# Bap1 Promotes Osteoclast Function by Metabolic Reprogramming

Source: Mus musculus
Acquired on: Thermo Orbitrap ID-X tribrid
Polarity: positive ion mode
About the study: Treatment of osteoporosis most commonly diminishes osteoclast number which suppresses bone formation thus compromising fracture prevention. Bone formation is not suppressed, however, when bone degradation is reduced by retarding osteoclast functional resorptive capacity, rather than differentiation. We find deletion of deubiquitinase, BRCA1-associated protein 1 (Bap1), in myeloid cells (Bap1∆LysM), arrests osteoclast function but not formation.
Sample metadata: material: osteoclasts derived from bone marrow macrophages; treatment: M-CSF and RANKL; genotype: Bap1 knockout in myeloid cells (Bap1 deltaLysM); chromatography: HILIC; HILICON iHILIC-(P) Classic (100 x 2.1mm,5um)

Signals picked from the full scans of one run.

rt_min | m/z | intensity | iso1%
13.23 | 350.153 | 5.4e3 | -
13.23 | 257.150 | 3.8e3 | -
13.23 | 164.082 | 3.7e3 | -
13.23 | 224.950 | 3.5e3 | -
13.23 | 636.802 | 3.1e3 | -
13.23 | 140.107 | 2.9e3 | -
13.23 | 313.176 | 2.9e3 | -
13.23 | 181.028 | 2.5e3 | -
13.26 | 173.082 | 4.1e3 | -
13.26 | 458.851 | 3.9e3 | -
13.26 | 260.915 | 3.3e3 | -
13.26 | 120.024 | 3.1e3 | -
13.26 | 167.107 | 2.5e3 | -
13.29 | 262.238 | 4.7e3 | -
13.29 | 618.790 | 3.5e3 | -
13.32 | 174.160 | 2.5e3 | -
13.36 | 770.809 | 4.2e3 | -
13.36 | 405.200 | 3.4e3 | -
13.36 | 143.118 | 2.4e3 | -
13.39 | 128.954 | 4.7e4 | -
13.39 | 135.092 | 3.9e3 | -
13.39 | 460.850 | 3.3e3 | -
13.39 | 199.152 | 3.1e3 | -
13.39 | 99.067 | 3.0e3 | -
13.39 | 410.041 | 2.8e3 | -
13.39 | 133.063 | 2.3e3 | -
13.39 | 163.112 | 2.3e3 | -
13.42 | 198.953 | 8.3e4 | -
13.42 | 102.128 | 5.1e4 | -
13.42 | 202.924 | 9.3e3 | -
13.42 | 126.077 | 9.1e3 | -
13.42 | 154.098 | 3.6e3 | -
13.42 | 792.791 | 2.3e3 | -
13.45 | 74.096 | 4.2e4 | -
13.45 | 88.112 | 3.3e4 | -
13.45 | 132.077 | 1.1e4 | -
13.45 | 161.082 | 4.4e3 | -
13.45 | 150.066 | 3.5e3 | -
13.45 | 181.108 | 3.2e3 | -
13.45 | 226.144 | 2.9e3 | -
